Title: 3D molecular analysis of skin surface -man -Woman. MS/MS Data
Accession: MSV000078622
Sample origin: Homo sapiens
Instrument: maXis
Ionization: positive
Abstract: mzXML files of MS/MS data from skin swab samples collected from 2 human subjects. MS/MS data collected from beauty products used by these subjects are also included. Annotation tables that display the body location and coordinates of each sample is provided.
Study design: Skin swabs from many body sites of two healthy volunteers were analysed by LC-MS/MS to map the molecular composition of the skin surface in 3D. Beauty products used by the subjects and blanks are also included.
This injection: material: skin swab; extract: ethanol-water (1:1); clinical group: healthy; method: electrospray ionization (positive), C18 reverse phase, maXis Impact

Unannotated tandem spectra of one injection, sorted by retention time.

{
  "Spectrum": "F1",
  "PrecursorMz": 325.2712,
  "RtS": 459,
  "peak_mz": [165.162, 199.024, 216.053, 216.085, 265.249, 281.011, 285.143, 307.234, 311.300, 325.269],
  "intensity": [19, 16, 16, 15, 17, 21, 13, 28, 22, 100]
}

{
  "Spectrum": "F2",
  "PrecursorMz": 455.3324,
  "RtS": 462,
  "peak_mz": [133.082, 185.955, 248.979, 369.779, 413.285, 414.992, 417.270, 452.298, 453.357, 455.335],
  "intensity": [7, 7, 7, 8, 8, 8, 6, 8, 7, 100]
}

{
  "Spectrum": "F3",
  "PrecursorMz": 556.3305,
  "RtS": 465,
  "peak_mz": [181.127, 523.076, 523.568, 533.620, 538.051, 544.998, 545.054, 545.505, 553.368, 556.326],
  "intensity": [63, 63, 66, 61, 83, 69, 61, 61, 75, 100]
}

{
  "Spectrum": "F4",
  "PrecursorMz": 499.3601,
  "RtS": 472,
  "peak_mz": [226.954, 296.862, 324.808, 327.263, 347.141, 422.997, 426.073, 496.358, 497.374, 499.358],
  "intensity": [14, 16, 17, 15, 16, 15, 19, 15, 16, 100]
}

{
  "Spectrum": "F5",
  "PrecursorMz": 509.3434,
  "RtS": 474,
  "peak_mz": [221.141, 319.788, 351.709, 394.044, 442.235, 460.688, 472.293, 493.402, 507.317, 509.345],
  "intensity": [34, 26, 29, 34, 26, 37, 33, 54, 36, 100]
}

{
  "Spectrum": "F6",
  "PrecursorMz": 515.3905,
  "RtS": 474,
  "peak_mz": [99.878, 226.817, 226.953, 257.080, 333.219, 401.339, 403.901, 503.995, 512.407, 515.390],
  "intensity": [3, 3, 3, 3, 3, 3, 3, 3, 3, 100]
}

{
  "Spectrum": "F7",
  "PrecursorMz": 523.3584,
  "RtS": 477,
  "peak_mz": [183.238, 199.123, 261.120, 298.338, 489.549, 499.306, 515.362, 516.836, 521.371, 523.358],
  "intensity": [11, 11, 11, 13, 13, 13, 11, 11, 19, 100]
}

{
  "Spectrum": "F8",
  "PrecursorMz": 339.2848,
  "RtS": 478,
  "peak_mz": [129.989, 135.006, 140.995, 163.146, 167.140, 168.977, 283.281, 301.215, 323.161, 339.286],
  "intensity": [6, 5, 6, 6, 7, 6, 6, 6, 7, 100]
}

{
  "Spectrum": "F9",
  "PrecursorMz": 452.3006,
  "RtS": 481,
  "peak_mz": [154.096, 264.180, 317.015, 381.298, 382.301, 410.218, 432.153, 434.747, 449.805, 452.304],
  "intensity": [13, 12, 15, 25, 15, 13, 13, 19, 30, 100]
}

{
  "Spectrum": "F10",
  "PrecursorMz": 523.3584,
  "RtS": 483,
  "peak_mz": [201.028, 298.352, 303.090, 313.200, 373.235, 381.293, 419.904, 455.232, 498.924, 523.358],
  "intensity": [22, 18, 19, 20, 20, 34, 17, 17, 21, 100]
}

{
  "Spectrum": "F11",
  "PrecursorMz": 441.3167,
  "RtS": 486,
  "peak_mz": [133.105, 137.137, 203.187, 231.208, 273.058, 285.009, 381.275, 438.931, 439.264, 441.319],
  "intensity": [18, 25, 20, 20, 20, 21, 16, 17, 18, 100]
}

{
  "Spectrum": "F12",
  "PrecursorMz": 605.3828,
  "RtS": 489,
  "peak_mz": [135.080, 254.061, 516.773, 537.336, 558.381, 561.376, 578.312, 603.468, 603.872, 605.384],
  "intensity": [18, 18, 17, 16, 16, 19, 20, 19, 18, 100]
}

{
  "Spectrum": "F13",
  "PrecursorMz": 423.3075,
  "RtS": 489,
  "peak_mz": [206.872, 210.119, 252.886, 288.919, 295.198, 302.792, 304.294, 341.182, 364.285, 423.308],
  "intensity": [16, 15, 15, 26, 17, 20, 19, 16, 20, 100]
}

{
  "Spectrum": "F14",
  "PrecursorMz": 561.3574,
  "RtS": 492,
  "peak_mz": [135.004, 148.151, 175.960, 391.115, 413.267, 496.477, 525.313, 559.396, 559.848, 561.353],
  "intensity": [15, 15, 14, 13, 13, 15, 16, 25, 37, 100]
}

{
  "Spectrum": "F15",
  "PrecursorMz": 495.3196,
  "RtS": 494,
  "peak_mz": [80.051, 104.070, 125.068, 206.811, 312.235, 423.001, 453.333, 493.331, 493.809, 495.322],
  "intensity": [8, 7, 8, 7, 8, 10, 14, 8, 8, 100]
}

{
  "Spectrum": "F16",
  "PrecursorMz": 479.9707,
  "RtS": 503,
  "peak_mz": [166.087, 181.081, 265.152, 269.267, 296.029, 324.285, 335.880, 336.288, 353.295, 479.970],
  "intensity": [17, 17, 22, 17, 16, 19, 16, 18, 27, 100]
}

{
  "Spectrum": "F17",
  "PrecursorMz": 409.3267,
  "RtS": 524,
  "peak_mz": [111.946, 128.950, 273.924, 282.839, 286.782, 330.348, 371.168, 380.879, 393.350, 409.326],
  "intensity": [10, 10, 13, 10, 13, 11, 12, 11, 11, 100]
}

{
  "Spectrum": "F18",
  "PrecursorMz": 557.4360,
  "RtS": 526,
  "peak_mz": [275.801, 294.869, 457.409, 482.205, 524.200, 553.869, 554.365, 554.883, 555.381, 557.437],
  "intensity": [7, 8, 8, 8, 7, 8, 8, 8, 11, 100]
}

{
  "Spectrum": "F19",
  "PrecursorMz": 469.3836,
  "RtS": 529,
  "peak_mz": [184.907, 200.958, 311.870, 364.923, 427.347, 436.820, 466.335, 467.298, 467.784, 469.386],
  "intensity": [6, 7, 6, 7, 6, 6, 6, 13, 8, 100]
}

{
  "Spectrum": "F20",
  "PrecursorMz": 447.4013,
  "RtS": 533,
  "peak_mz": [113.136, 117.095, 125.134, 141.167, 175.132, 195.123, 242.928, 255.268, 313.309, 447.398],
  "intensity": [35, 34, 24, 25, 33, 58, 32, 91, 65, 100]
}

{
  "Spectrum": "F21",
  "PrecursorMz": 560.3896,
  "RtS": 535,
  "peak_mz": [226.949, 269.959, 416.725, 494.975, 533.670, 556.731, 557.438, 558.331, 558.444, 560.385],
  "intensity": [11, 10, 10, 10, 13, 10, 89, 13, 41, 100]
}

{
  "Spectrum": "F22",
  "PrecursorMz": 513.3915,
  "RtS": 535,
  "peak_mz": [149.097, 185.887, 188.108, 348.272, 420.924, 461.123, 471.376, 483.517, 488.325, 510.338],
  "intensity": [77, 67, 77, 100, 69, 78, 67, 73, 78, 89]
}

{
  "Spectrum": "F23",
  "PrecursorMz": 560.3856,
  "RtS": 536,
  "peak_mz": [188.999, 201.059, 422.882, 430.913, 446.094, 463.292, 474.948, 557.439, 558.442, 560.387],
  "intensity": [8, 7, 10, 8, 8, 9, 8, 23, 56, 100]
}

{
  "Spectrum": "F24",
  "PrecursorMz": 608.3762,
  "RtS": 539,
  "peak_mz": [171.144, 200.958, 472.905, 474.932, 604.703, 605.345, 605.423, 605.439, 606.428, 608.375],
  "intensity": [33, 31, 35, 59, 42, 35, 37, 49, 31, 100]
}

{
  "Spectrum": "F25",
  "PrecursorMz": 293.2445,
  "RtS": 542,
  "peak_mz": [78.022, 98.104, 101.027, 140.108, 158.119, 158.963, 160.134, 161.141, 217.886, 226.956],
  "intensity": [20, 20, 17, 25, 23, 36, 100, 25, 26, 21]
}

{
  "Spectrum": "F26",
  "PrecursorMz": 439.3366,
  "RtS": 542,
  "peak_mz": [135.004, 226.943, 287.970, 302.699, 357.149, 371.158, 426.409, 435.693, 437.240, 439.342],
  "intensity": [31, 24, 31, 21, 29, 25, 22, 27, 73, 100]
}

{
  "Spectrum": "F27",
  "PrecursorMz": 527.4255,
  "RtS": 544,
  "peak_mz": [145.825, 170.096, 318.896, 383.088, 439.090, 521.221, 523.845, 525.289, 525.341, 527.428],
  "intensity": [6, 5, 5, 4, 5, 4, 6, 16, 7, 100]
}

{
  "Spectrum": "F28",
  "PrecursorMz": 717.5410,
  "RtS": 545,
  "peak_mz": [129.991, 271.040, 465.248, 585.046, 624.855, 686.749, 713.468, 715.417, 715.475, 717.546],
  "intensity": [16, 17, 15, 16, 15, 17, 17, 17, 21, 100]
}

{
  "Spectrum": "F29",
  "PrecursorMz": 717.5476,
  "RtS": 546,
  "peak_mz": [214.121, 362.927, 364.938, 378.916, 573.201, 694.572, 697.439, 705.086, 715.482, 717.549],
  "intensity": [21, 26, 23, 21, 21, 27, 24, 25, 21, 100]
}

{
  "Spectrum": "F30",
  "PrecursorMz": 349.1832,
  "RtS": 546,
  "peak_mz": [159.038, 200.078, 272.772, 273.170, 281.969, 347.129, 347.200, 347.240, 347.418, 349.188],
  "intensity": [12, 16, 9, 11, 10, 13, 12, 11, 10, 100]
}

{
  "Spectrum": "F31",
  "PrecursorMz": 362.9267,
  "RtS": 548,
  "peak_mz": [158.967, 226.953, 242.959, 296.934, 360.330, 360.359, 361.044, 361.139, 361.249, 361.302],
  "intensity": [20, 100, 16, 16, 14, 20, 13, 30, 17, 14]
}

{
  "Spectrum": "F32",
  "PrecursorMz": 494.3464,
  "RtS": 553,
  "peak_mz": [130.087, 226.948, 244.852, 328.921, 357.168, 362.934, 423.300, 430.909, 458.759, 491.343],
  "intensity": [52, 54, 51, 56, 49, 100, 57, 60, 51, 54]
}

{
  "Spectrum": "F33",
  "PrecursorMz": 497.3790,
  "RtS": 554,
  "peak_mz": [83.983, 226.953, 269.071, 269.270, 352.411, 362.929, 494.341, 494.829, 495.293, 497.377],
  "intensity": [17, 100, 16, 22, 16, 28, 18, 17, 17, 52]
}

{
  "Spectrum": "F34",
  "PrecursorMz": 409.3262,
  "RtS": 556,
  "peak_mz": [108.089, 135.001, 235.275, 270.980, 271.988, 296.910, 358.794, 371.177, 407.197, 409.329],
  "intensity": [13, 21, 12, 32, 11, 10, 10, 12, 16, 100]
}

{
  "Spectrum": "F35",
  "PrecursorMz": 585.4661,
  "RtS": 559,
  "peak_mz": [111.137, 132.983, 226.947, 231.133, 311.926, 374.994, 422.858, 489.905, 583.316, 585.466],
  "intensity": [4, 4, 6, 4, 4, 4, 4, 4, 4, 100]
}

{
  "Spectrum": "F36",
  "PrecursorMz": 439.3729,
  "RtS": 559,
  "peak_mz": [141.991, 224.083, 295.865, 371.173, 380.063, 392.138, 406.221, 417.916, 437.234, 439.370],
  "intensity": [12, 9, 11, 10, 9, 9, 10, 10, 48, 100]
}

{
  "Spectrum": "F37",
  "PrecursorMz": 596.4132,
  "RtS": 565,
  "peak_mz": [226.946, 257.924, 294.002, 327.346, 510.931, 575.363, 577.073, 593.592, 594.435, 596.416],
  "intensity": [14, 14, 13, 18, 13, 13, 14, 15, 11, 100]
}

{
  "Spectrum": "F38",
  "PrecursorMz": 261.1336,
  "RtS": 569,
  "peak_mz": [187.064, 228.153, 246.133, 251.050, 259.079, 259.106, 259.255, 261.131],
  "intensity": [8, 9, 6, 10, 15, 11, 11, 100]
}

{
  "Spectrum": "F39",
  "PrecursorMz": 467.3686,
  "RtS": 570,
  "peak_mz": [135.006, 265.961, 270.984, 332.940, 421.836, 426.147, 429.246, 454.550, 465.232, 467.368],
  "intensity": [13, 7, 5, 12, 6, 6, 7, 7, 7, 100]
}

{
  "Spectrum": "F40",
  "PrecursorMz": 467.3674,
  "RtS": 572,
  "peak_mz": [197.978, 226.957, 265.963, 285.268, 294.955, 340.135, 430.785, 465.216, 465.357, 467.371],
  "intensity": [4, 4, 7, 3, 4, 4, 4, 4, 3, 100]
}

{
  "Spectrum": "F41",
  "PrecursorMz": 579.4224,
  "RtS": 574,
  "peak_mz": [135.010, 164.914, 284.116, 356.901, 422.887, 506.250, 576.384, 577.221, 577.359, 579.423],
  "intensity": [12, 10, 12, 13, 11, 14, 13, 11, 12, 100]
}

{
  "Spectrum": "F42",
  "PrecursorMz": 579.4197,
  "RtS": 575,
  "peak_mz": [125.123, 164.922, 226.956, 310.915, 446.986, 561.984, 563.509, 576.384, 576.432, 579.424],
  "intensity": [9, 19, 9, 10, 10, 11, 11, 13, 10, 100]
}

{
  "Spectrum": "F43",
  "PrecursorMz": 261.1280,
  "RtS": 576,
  "peak_mz": [171.962, 203.772, 210.797, 229.249, 254.315, 257.294, 259.078, 259.105, 259.206, 261.132],
  "intensity": [8, 7, 8, 9, 8, 6, 8, 11, 11, 100]
}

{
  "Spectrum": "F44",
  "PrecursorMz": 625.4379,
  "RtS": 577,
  "peak_mz": [135.003, 158.964, 216.919, 226.946, 270.975, 580.841, 621.452, 622.449, 623.375, 625.443],
  "intensity": [22, 31, 17, 17, 21, 17, 20, 47, 32, 100]
}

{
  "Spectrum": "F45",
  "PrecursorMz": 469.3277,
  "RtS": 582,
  "peak_mz": [226.942, 262.949, 265.966, 329.166, 357.999, 464.905, 466.829, 466.862, 467.330, 469.326],
  "intensity": [44, 43, 79, 39, 44, 43, 36, 54, 42, 100]
}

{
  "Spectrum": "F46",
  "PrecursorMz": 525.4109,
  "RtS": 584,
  "peak_mz": [121.065, 184.892, 226.945, 388.860, 389.891, 448.889, 458.367, 506.599, 522.288, 525.410],
  "intensity": [16, 24, 17, 18, 16, 17, 17, 21, 19, 100]
}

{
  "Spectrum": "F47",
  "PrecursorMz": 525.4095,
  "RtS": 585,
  "peak_mz": [226.275, 230.842, 283.254, 392.848, 397.044, 450.265, 522.576, 523.016, 523.231, 525.412],
  "intensity": [8, 7, 8, 8, 7, 7, 16, 9, 8, 100]
}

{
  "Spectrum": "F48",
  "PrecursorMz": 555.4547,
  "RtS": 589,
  "peak_mz": [129.996, 282.940, 313.189, 333.252, 372.920, 422.883, 446.532, 552.027, 553.256, 555.459],
  "intensity": [37, 35, 34, 34, 35, 33, 40, 47, 46, 100]
}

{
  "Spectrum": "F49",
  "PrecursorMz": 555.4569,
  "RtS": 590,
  "peak_mz": [135.008, 226.947, 265.962, 347.163, 349.939, 350.975, 352.897, 490.087, 552.363, 555.460],
  "intensity": [24, 17, 17, 16, 18, 15, 20, 16, 32, 100]
}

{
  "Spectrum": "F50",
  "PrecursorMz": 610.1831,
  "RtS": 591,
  "peak_mz": [135.004, 221.091, 270.980, 281.047, 355.068, 356.063, 400.979, 406.952, 577.126, 610.185],
  "intensity": [60, 60, 54, 59, 100, 54, 47, 54, 49, 51]
}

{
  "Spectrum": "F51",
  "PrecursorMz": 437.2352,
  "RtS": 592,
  "peak_mz": [138.984, 157.060, 173.082, 236.988, 244.933, 289.140, 295.150, 320.877, 371.174, 437.237],
  "intensity": [21, 15, 15, 15, 16, 16, 16, 16, 30, 100]
}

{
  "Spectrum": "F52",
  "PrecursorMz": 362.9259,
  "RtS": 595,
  "peak_mz": [155.150, 158.963, 217.272, 226.951, 227.960, 299.160, 360.359, 361.122, 361.151, 361.237],
  "intensity": [8, 20, 9, 100, 9, 9, 8, 11, 14, 9]
}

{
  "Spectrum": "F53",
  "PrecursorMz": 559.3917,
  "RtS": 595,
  "peak_mz": [76.969, 170.094, 299.073, 417.139, 424.900, 490.932, 556.359, 557.292, 557.834, 559.396],
  "intensity": [18, 17, 17, 17, 22, 17, 18, 23, 20, 100]
}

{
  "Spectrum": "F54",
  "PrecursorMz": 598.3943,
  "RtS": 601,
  "peak_mz": [173.155, 378.916, 515.936, 550.023, 554.353, 594.834, 595.800, 595.897, 596.053, 596.398],
  "intensity": [66, 98, 83, 74, 84, 100, 66, 72, 81, 66]
}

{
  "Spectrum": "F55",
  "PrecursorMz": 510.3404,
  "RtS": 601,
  "peak_mz": [225.088, 283.268, 323.203, 354.941, 425.169, 483.925, 493.224, 508.243, 508.573, 510.345],
  "intensity": [15, 16, 16, 20, 17, 23, 14, 14, 25, 100]
}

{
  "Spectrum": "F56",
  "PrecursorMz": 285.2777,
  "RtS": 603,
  "peak_mz": [109.103, 128.031, 153.136, 190.163, 215.060, 215.080, 227.195, 245.082, 247.139, 268.154],
  "intensity": [81, 69, 100, 69, 54, 92, 58, 71, 64, 63]
}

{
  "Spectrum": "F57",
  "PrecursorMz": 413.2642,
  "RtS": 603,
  "peak_mz": [122.929, 205.012, 208.756, 301.136, 371.164, 372.157, 373.188, 384.206, 410.456, 413.269],
  "intensity": [25, 14, 12, 13, 37, 15, 10, 14, 12, 100]
}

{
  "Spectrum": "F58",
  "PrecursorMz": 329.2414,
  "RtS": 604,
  "peak_mz": [254.074, 258.893, 265.006, 268.272, 329.240],
  "intensity": [39, 28, 43, 41, 100]
}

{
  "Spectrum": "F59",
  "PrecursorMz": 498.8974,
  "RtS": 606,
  "peak_mz": [158.969, 226.954, 228.953, 357.085, 362.930, 430.909, 464.240, 474.233, 480.311, 497.378],
  "intensity": [15, 100, 23, 14, 35, 18, 18, 20, 18, 15]
}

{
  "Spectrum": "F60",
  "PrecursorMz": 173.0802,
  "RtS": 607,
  "peak_mz": [130.034, 137.869, 148.879, 155.062, 156.992, 173.079],
  "intensity": [13, 13, 14, 18, 16, 100]
}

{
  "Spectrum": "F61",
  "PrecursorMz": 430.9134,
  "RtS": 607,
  "peak_mz": [149.197, 158.963, 167.993, 216.964, 226.952, 428.755, 429.196, 429.245, 429.304, 429.336],
  "intensity": [7, 14, 6, 6, 100, 7, 8, 7, 9, 6]
}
